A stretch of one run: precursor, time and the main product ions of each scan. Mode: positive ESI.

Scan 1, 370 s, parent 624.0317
large: 622.0295. medium: 540.0057. small: 393.9700, 455.9861, 475.9917, 477.9888, 558.0146.

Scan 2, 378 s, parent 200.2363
large: 200.2364. medium: 93.9732, 97.9660, 100.9882, 107.0842, 114.0986, 114.9559, 130.9812, 132.9678, 142.9401, 143.0780, 158.9577, 158.9752, 174.0458.

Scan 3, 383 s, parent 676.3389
large: 104.0521, 129.1014, 188.0698, 203.1186, 205.0956, 217.0808, 245.0954, 344.1628, 364.1488, 532.2858, 542.2244. medium: 159.0913, 249.1226, 276.1314.

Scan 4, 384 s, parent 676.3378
large: 104.0523, 120.0814, 129.1009, 188.0701, 203.1208, 205.0960, 217.0810, 242.1854, 245.0945, 344.1624, 364.1487, 413.1848, 477.2326. medium: 532.2867.

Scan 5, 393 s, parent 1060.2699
large: 101.0696, 110.0685, 120.0834, 129.1013, 136.0750, 159.0899, 201.1185, 216.1012, 229.1203, 233.1757, 316.1278, 356.2293, 730.9026, 866.4042.

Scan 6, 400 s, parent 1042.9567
large: 102.0541, 104.0522, 120.0797, 129.1011, 136.0748, 186.1219, 201.1174, 213.0845, 226.1223, 244.0890, 249.1260, 286.1395, 716.9510, 823.5026.

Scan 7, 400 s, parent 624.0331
large: 622.0296. medium: 477.9876, 540.0057. small: 393.9696, 413.9751, 455.9862, 475.9929, 558.0147, 624.0325.

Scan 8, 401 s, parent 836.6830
large: 104.0530, 110.0703, 120.0806, 129.1015, 136.0747, 159.0894, 167.0787, 186.1244, 187.0768, 197.1261, 201.1234, 216.1008, 228.1319, 411.2191.

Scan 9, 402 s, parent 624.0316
large: 622.0293. medium: 540.0050. small: 331.9532, 393.9688, 413.9756, 455.9873, 475.9928, 477.9887, 558.0150, 624.0322.

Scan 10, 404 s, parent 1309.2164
large: 110.0711, 120.0802, 129.1026, 159.0911, 173.1258, 186.0844, 213.0888, 213.1595, 240.0970, 280.1189, 284.1201, 288.1374, 369.2206, 417.1933.

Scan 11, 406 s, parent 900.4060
large: 110.0710, 120.0798, 129.1013, 130.0635, 136.0750, 159.0905, 185.0923, 201.0870, 213.0868, 226.1549, 500.2354, 812.4258, 812.7719, 813.1042.

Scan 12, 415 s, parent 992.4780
large: 120.0815, 129.1015, 130.0642, 159.0905, 244.0907, 245.0915, 261.1604, 262.1037, 316.1683, 344.1624, 356.1080, 391.1443, 542.2227, 707.3018.

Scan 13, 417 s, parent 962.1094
large: 104.0537, 120.0799, 129.1012, 136.0759, 159.0895, 213.0840, 217.0809, 230.1135, 231.0945, 240.1268, 245.0963, 248.1208, 344.1614, 707.2990.

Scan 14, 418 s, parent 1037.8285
large: 104.0519, 120.0810, 129.1019, 130.0642, 159.0898, 217.0928, 245.0929, 246.0998, 247.0992, 344.1633, 431.1938, 475.2840, 560.2368, 1037.8314.

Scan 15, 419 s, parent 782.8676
large: 102.0561, 104.0525, 110.0715, 120.0797, 129.1022, 130.0649, 141.1012, 155.0771, 171.1127, 187.1443, 199.0696, 240.0987, 259.1075, 622.0238.

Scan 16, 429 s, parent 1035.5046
large: 120.0806, 129.0999, 159.0912, 173.1292, 187.1395, 212.1015, 244.0953, 245.0949, 338.0964, 347.2282, 356.2308, 386.1890, 546.2938, 622.0282.

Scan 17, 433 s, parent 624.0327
large: 622.0292. medium: 477.9875, 540.0048. small: 393.9705, 413.9773, 455.9868, 475.9911, 558.0148, 624.0332.

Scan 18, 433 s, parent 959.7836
large: 120.0791, 129.1021, 136.0749, 159.0904, 215.0820, 217.1338, 231.0978, 240.1338, 326.1379, 357.1805, 442.1986, 448.2121, 600.3503, 622.0256.

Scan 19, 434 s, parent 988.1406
large: 120.0806, 136.0759, 159.0907, 212.1025, 219.1339, 228.1324, 230.1134, 241.0800, 245.0941, 329.1801, 344.1617, 347.1877, 542.2244, 560.2362.

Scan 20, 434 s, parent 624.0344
large: 622.0294. medium: 540.0052. small: 393.9701, 455.9874, 475.9926, 477.9884, 558.0145.

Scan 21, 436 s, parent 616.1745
large: 557.1617, 558.1638, 616.1747. medium: 559.1614, 614.1798. small: 130.0954, 331.9431, 450.9484, 455.9841, 498.1448, 543.1433, 544.1454, 555.1671, 556.1612.

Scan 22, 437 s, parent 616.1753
large: 557.1620, 616.1750. medium: 558.1638, 614.1804. small: 498.1496, 499.1512, 540.0200, 543.1442, 555.1688, 556.1667, 557.0685, 557.2794, 559.1660.

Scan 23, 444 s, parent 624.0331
large: 622.0291. medium: 477.9883, 540.0048. small: 331.9524, 393.9690, 413.9754, 455.9850, 475.9913, 558.0151, 624.0314.

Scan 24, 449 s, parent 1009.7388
large: 120.0799, 129.0998, 136.0756, 183.1482, 204.1334, 221.1275, 242.1501, 244.0914, 284.1927, 314.1155, 315.1281, 326.1701, 525.2689, 794.4013.

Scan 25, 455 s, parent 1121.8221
large: 120.0805, 129.1022, 136.0743, 183.1480, 211.1425, 221.1298, 244.0910, 314.1141, 315.1264, 326.1707, 454.2269, 631.3420, 794.3992, 908.4998.

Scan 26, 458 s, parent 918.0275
large: 110.0703, 120.0795, 129.1017, 136.0746, 171.1104, 183.1481, 185.1281, 233.1671, 244.0934, 284.1966, 315.1284, 326.1677, 428.2108, 454.2250.

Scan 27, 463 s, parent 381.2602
large: 173.0786, 331.2658, 381.2607. medium: 95.0902, 99.9839, 123.1178, 161.1354, 171.0623, 212.9854, 219.1680, 228.9746, 313.2035, 327.1835, 348.2807.

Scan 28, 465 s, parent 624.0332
large: 622.0296. medium: 540.0047. small: 351.9582, 393.9696, 413.9756, 415.9708, 455.9865, 475.9925, 477.9882, 558.0146, 624.0335.

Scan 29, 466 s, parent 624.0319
large: 622.0287. medium: 477.9888, 540.0052. small: 393.9693, 413.9750, 415.9713, 455.9859, 475.9915, 558.0143, 624.0324.

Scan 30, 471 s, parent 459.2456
large: 459.2427. medium: 98.9867, 107.0883, 119.0865, 120.0886, 135.0807, 152.9285, 160.0824, 164.0960, 233.0107, 264.8779, 275.9849, 281.1471, 415.1990.

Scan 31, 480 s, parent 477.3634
large: 250.1777, 477.3653. medium: 98.9863, 251.1779, 399.8587, 426.0140. small: 145.8805, 163.0536, 184.0698, 280.9204, 312.9382, 339.2168, 403.4600, 462.3062.

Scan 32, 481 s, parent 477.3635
large: 250.1782, 477.3650. medium: 104.1055, 119.0848, 120.9680, 147.0015, 195.0098, 234.9293, 241.0777, 251.1779, 311.3088, 339.2184, 356.9026, 357.2256.

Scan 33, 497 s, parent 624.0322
large: 622.0290. medium: 477.9878, 540.0054. small: 393.9694, 413.9757, 415.9711, 455.9861, 475.9932, 558.0161, 624.0317.

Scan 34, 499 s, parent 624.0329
large: 622.0291. medium: 540.0051. small: 393.9694, 455.9867, 475.9920, 477.9868, 558.0156, 624.0318.

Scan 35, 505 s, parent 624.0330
large: 622.0292. medium: 540.0050. small: 393.9688, 455.9856, 475.9915, 477.9891, 558.0150.

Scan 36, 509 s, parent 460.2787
large: 136.9292, 227.1764, 244.9438, 251.0898, 280.1447, 281.1471, 284.0643, 304.2299, 337.1093, 341.1873, 373.1299, 391.1473, 423.1838, 440.7494.

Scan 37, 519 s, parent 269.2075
large: 118.9200, 136.9298, 154.9402, 172.9527, 174.9491, 192.9585. medium: 102.9210, 115.9598, 152.0620, 156.9457, 174.9018, 210.9649, 211.0259, 216.1798.

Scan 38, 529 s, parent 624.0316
large: 622.0290. medium: 477.9876, 540.0047. small: 393.9691, 413.9752, 455.9865, 475.9926, 558.0161, 624.0309.

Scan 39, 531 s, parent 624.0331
large: 622.0292. medium: 540.0049. small: 393.9693, 413.9748, 415.9716, 455.9860, 475.9916, 477.9875, 558.0154, 624.0329.

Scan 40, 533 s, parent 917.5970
large: 339.2878, 340.2913, 438.2956, 480.3068. medium: 266.2832, 284.2935, 308.2950, 419.2544, 420.2832, 439.3002, 462.2955, 481.3104, 482.2606, 482.3240.

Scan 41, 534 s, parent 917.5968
large: 266.2819, 339.2867, 438.2965, 462.2963, 480.3068, 481.3079. medium: 136.0733, 155.0112, 216.0591, 267.2846, 284.2941, 340.2919, 419.2533, 482.2594.

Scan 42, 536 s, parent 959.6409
large: 184.0719, 522.3534, 523.3549. medium: 104.1065, 504.3409, 524.3600. small: 129.0999, 480.3452, 544.3351.

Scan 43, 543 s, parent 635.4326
large: 635.4324. medium: 622.0429. small: 112.0905, 120.0799, 155.0821, 185.0827, 313.1952, 334.0943, 334.7559, 350.2311, 363.3001, 366.9617, 383.0393, 447.2332.

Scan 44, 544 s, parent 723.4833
large: 723.4824. medium: 102.0578, 103.0663, 160.9412, 177.1091, 184.0720, 459.3537, 510.7310, 516.7231, 561.1619, 634.3469, 644.0170, 666.2847, 685.3628.

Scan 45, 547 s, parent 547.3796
large: 547.3801. medium: 179.9695, 184.0721, 459.2137, 502.2512, 503.2639. small: 149.0571, 161.9716, 321.3632, 325.0980, 426.9828, 460.2116, 486.3266, 506.1902.

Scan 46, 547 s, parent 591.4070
large: 227.2091, 591.4082. medium: 126.0419, 178.9735, 184.0728, 210.1843, 228.2048, 251.9724, 291.1568, 309.1451, 324.0663, 365.2727, 451.0792, 459.2148.

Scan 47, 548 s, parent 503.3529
large: 503.3539. medium: 104.1076, 184.0714. small: 112.0484, 209.0210, 249.9760, 269.0318, 279.1409, 307.9929, 359.6780, 365.3027, 436.2083, 460.1601, 481.2376.

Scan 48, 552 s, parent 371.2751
large: 371.2751. medium: 109.1033, 154.9281, 166.9758, 218.9356, 268.0514, 289.9977, 297.1366, 308.9915, 312.1477, 314.1492, 318.9945, 335.9628, 360.2867.

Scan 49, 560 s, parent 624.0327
large: 622.0293. medium: 477.9886, 540.0052. small: 393.9693, 413.9748, 415.9724, 455.9854, 475.9915, 541.0085, 558.0153, 624.0323.

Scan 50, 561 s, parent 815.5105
large: 815.5095. medium: 120.0835, 130.0637, 132.0800, 245.1751, 247.2055, 268.1620, 371.1628, 441.1900, 455.1752, 471.2456, 487.2103, 573.3429, 776.4062.

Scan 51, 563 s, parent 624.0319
large: 622.0290. medium: 540.0044. small: 393.9687, 415.9699, 455.9863, 475.9919, 477.9868, 558.0149, 624.0321.

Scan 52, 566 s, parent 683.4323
large: 683.4323. medium: 104.1061, 123.1156, 184.0709, 283.1805, 301.1382, 340.1563, 369.3130, 388.3286, 393.4849, 404.3523, 477.2370, 487.2755, 622.0236.

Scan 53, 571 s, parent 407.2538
large: 112.9990, 169.0255. medium: 94.9914, 105.0677, 119.0843, 132.1028, 164.0833, 169.0654, 170.0260, 170.9158, 192.9169, 238.9221, 254.8965, 383.2143.

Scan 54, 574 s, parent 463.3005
large: 463.3014. medium: 105.0697, 150.9457, 156.0732, 169.0281, 189.0464, 206.9702, 294.3103, 312.3268, 313.2126, 383.1478, 433.1787, 461.1986. small: 124.0282.

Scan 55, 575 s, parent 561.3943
large: 561.3952. medium: 184.0715, 240.9545, 260.9683, 483.1801, 500.1859. small: 136.9372, 145.1779, 211.0548, 228.9507, 240.9173, 258.9568, 278.9716, 352.9593.

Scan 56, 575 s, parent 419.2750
large: 419.2742. medium: 107.1007, 121.0992, 155.0078, 155.0721, 280.8739, 290.0963, 293.1338, 365.0563, 417.2897. small: 152.9457, 184.0726, 210.1799, 297.0817.

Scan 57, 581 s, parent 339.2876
large: 98.9927, 99.9880, 128.1058, 136.9373, 153.0221, 156.1350, 181.0673, 222.0852, 227.8092, 255.1220, 259.8394, 283.1473, 301.1442, 337.1935.

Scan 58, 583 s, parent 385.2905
large: 385.2914. medium: 339.2221. small: 98.9828, 138.0117, 142.9415, 185.0043, 191.0799, 225.9887, 234.2536, 237.0058, 321.1996, 345.2285, 350.2275, 379.1009.

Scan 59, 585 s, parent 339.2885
large: 121.0986, 123.1157, 125.0909, 137.0071, 164.9962, 170.0231, 181.1470, 193.9704, 200.8658, 241.1056, 258.0353, 283.1606, 321.2061, 339.2844.

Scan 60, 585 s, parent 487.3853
large: 487.3864. medium: 150.9408, 261.0038, 309.0021, 313.2735, 335.2035, 337.1848, 376.1227, 383.1601, 401.1620, 415.1911, 433.2092, 447.2249, 475.2104.

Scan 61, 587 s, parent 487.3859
large: 487.3871. medium: 136.9396, 160.9765, 168.9517, 177.0165, 183.9972, 187.9712, 194.9738, 419.2431, 431.1995, 443.4035, 445.2685, 453.2182, 481.7438.

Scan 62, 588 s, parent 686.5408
large: 459.3531, 460.3568. medium: 250.1765, 461.3582. small: 263.2822, 264.8780, 272.9355, 367.1292, 385.1792, 386.1711, 400.3638, 448.4488, 462.3619, 463.2129.

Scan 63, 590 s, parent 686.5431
large: 459.3539, 460.3577. medium: 115.9598, 183.1138, 250.1792, 385.1757, 386.1734, 387.1740, 408.2737, 415.9851, 418.2423, 461.3643, 495.2378, 570.8135.

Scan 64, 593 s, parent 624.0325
large: 622.0292. medium: 540.0051. small: 393.9698, 415.9701, 455.9872, 475.9924, 477.9884, 558.0143, 624.0308.

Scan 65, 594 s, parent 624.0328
large: 622.0287. medium: 477.9880, 540.0051. small: 393.9688, 413.9760, 415.9724, 455.9850, 475.9901, 558.0148, 624.0303.

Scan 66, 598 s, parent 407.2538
large: 112.9995, 169.0252. medium: 50.9256, 98.9827, 105.0677, 107.0842, 139.0127, 149.0183, 151.0123, 159.0028, 167.0091, 170.0244, 253.1223, 405.2469.

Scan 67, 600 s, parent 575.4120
large: 575.4116. medium: 149.0257, 152.0817, 199.0276, 199.0921, 221.1264, 330.8613, 377.2492, 413.3017, 455.2474, 473.1526, 483.6916, 515.6159, 572.0248.

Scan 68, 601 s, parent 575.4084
large: 575.4088. medium: 139.0785, 171.0327, 208.9089, 247.0524, 257.0813, 280.9371, 283.1805, 309.2016, 393.3272, 487.2916, 519.7367, 531.1826, 534.8631.

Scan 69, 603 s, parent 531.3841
large: 531.3854. medium: 112.0505, 182.9067, 237.9337, 246.9336, 281.9842, 294.8759, 299.8289, 337.3831, 440.6575, 475.2000, 482.3240, 482.8261, 489.2294.

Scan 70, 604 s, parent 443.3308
large: 443.3322. medium: 111.0867, 121.1048, 165.0906, 169.0231, 229.0859, 246.9305, 266.7932, 313.2666, 321.2100, 323.1474, 328.2914, 351.3516, 421.3783.

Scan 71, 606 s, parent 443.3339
large: 443.3342. medium: 112.9951, 123.1157, 169.0257, 176.9893, 210.1847, 218.9327, 225.1408, 244.0342, 263.7986, 313.2776, 327.2914, 378.0642, 397.1872.

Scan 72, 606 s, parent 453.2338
large: 112.9994, 169.0252, 339.2877, 340.2884. medium: 109.1002, 121.0986, 149.1318, 156.9607, 187.0356, 327.2806, 341.2962, 421.2054, 423.2184, 453.2349.

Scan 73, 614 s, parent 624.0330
large: 622.0288. medium: 477.9887, 540.0042. small: 393.9690, 413.9756, 455.9858, 475.9930, 558.0144, 624.0316.

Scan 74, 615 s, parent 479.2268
large: 479.2261. medium: 112.9973. small: 124.0792, 142.0006, 149.0524, 156.9629, 169.0231, 181.1154, 194.1531, 299.0379, 331.1795, 366.8605, 447.2224, 451.2241.

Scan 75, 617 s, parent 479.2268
large: 479.2267. small: 100.0019, 115.9598, 116.9723, 168.8406, 169.0231, 178.0308, 182.9793, 306.2164, 328.1406, 365.3024, 366.3831, 375.2133, 434.1723.

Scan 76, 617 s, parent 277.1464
large: 149.0229. medium: 91.0519, 93.0314, 121.0293, 154.8943, 156.8908, 172.9488, 175.0254, 175.9048, 189.9303, 191.0893, 192.9225, 196.9801, 223.1053.

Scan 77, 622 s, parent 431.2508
large: 113.0002, 169.0264, 431.2537. medium: 164.9068, 165.0923, 169.0536, 170.0282, 187.0348, 191.0058, 197.1308, 210.1865, 279.0779, 285.1811, 339.2869.

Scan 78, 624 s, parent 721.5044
large: 184.0731, 721.5019. medium: 150.9469, 168.9543, 205.1992, 248.9683, 280.9629, 287.9505, 473.2262, 491.2063, 509.2452, 534.8173, 585.9725, 622.0412.

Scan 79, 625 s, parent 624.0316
large: 622.0292. medium: 477.9880, 540.0049. small: 393.9692, 415.9709, 475.9925, 558.0153, 624.0333.

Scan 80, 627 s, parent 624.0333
large: 622.0291. medium: 540.0046. small: 393.9693, 413.9751, 455.9864, 475.9908, 477.9875, 558.0147, 624.0330.

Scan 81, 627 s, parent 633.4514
large: 633.4526. medium: 497.2589, 630.2480. small: 125.9929, 129.0975, 146.0246, 253.9421, 318.6750, 355.2635, 409.2422, 442.3157, 466.0322, 467.0670, 573.1858.

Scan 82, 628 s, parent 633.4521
large: 633.4551. medium: 133.0871, 145.0127, 221.1086, 252.8929, 304.2531, 305.9486, 324.9043, 367.2357, 369.9606, 497.2596, 522.2184, 528.1449, 615.7114.

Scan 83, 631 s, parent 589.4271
large: 589.4274. medium: 101.0162, 196.9271, 200.9475, 226.9399, 230.9570, 231.1092, 240.9581, 242.9676, 318.7497, 473.2329, 509.2126, 558.0120, 559.0114.

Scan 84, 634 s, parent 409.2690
large: 113.0002, 169.0251. medium: 103.0037, 137.0605, 137.1117, 170.0323, 175.0017, 184.0214, 184.0753, 204.9857, 265.0883, 271.1552, 305.2328, 311.1897.

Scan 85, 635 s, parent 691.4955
large: 184.0762, 691.4915. medium: 129.1020, 153.0539, 197.0721, 288.1595, 350.2198, 492.2537, 497.2551, 540.5972, 591.1263, 610.1847, 622.0281, 629.3998.

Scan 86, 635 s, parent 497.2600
large: 156.9616, 212.9969, 433.2048, 465.2344, 497.2577. medium: 111.1182, 152.0571, 155.0102, 160.0850, 184.0724, 295.2105, 309.0089, 451.2312, 488.2706.

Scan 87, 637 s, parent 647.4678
large: 647.4677. medium: 184.0694, 250.1805, 330.8755, 338.2016, 529.2101. small: 136.0571, 219.9250, 232.9107, 325.8869, 367.0950, 417.2309, 462.1442, 515.4318.

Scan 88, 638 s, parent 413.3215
large: 413.3205. medium: 222.8738, 260.9652, 301.1426, 365.1932, 379.7087. small: 123.1157, 139.0294, 139.8838, 154.0493, 159.1282, 233.8703, 280.1349, 309.8412.

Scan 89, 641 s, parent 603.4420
large: 603.4402. small: 230.9310, 286.0479, 302.1327, 321.2352, 327.1636, 341.3123, 345.2309, 384.9753, 420.9421, 538.2200, 546.8223, 567.7264, 599.1484.

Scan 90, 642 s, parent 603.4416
large: 603.4413. small: 131.1109, 135.9713, 221.2240, 249.9353, 259.9643, 325.2064, 328.9189, 335.2398, 349.2832, 360.4415, 421.3786, 434.0316, 565.7672.

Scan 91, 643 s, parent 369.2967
large: 369.2969. medium: 140.9862, 181.0476. small: 115.9641, 149.0208, 175.0123, 199.0276, 215.1784, 276.8707, 308.9881, 317.8843, 317.9942, 321.2067, 336.2123.

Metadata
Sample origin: Homo sapiens
Mass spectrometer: maXis
This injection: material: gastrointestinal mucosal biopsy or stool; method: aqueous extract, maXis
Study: Human dataset
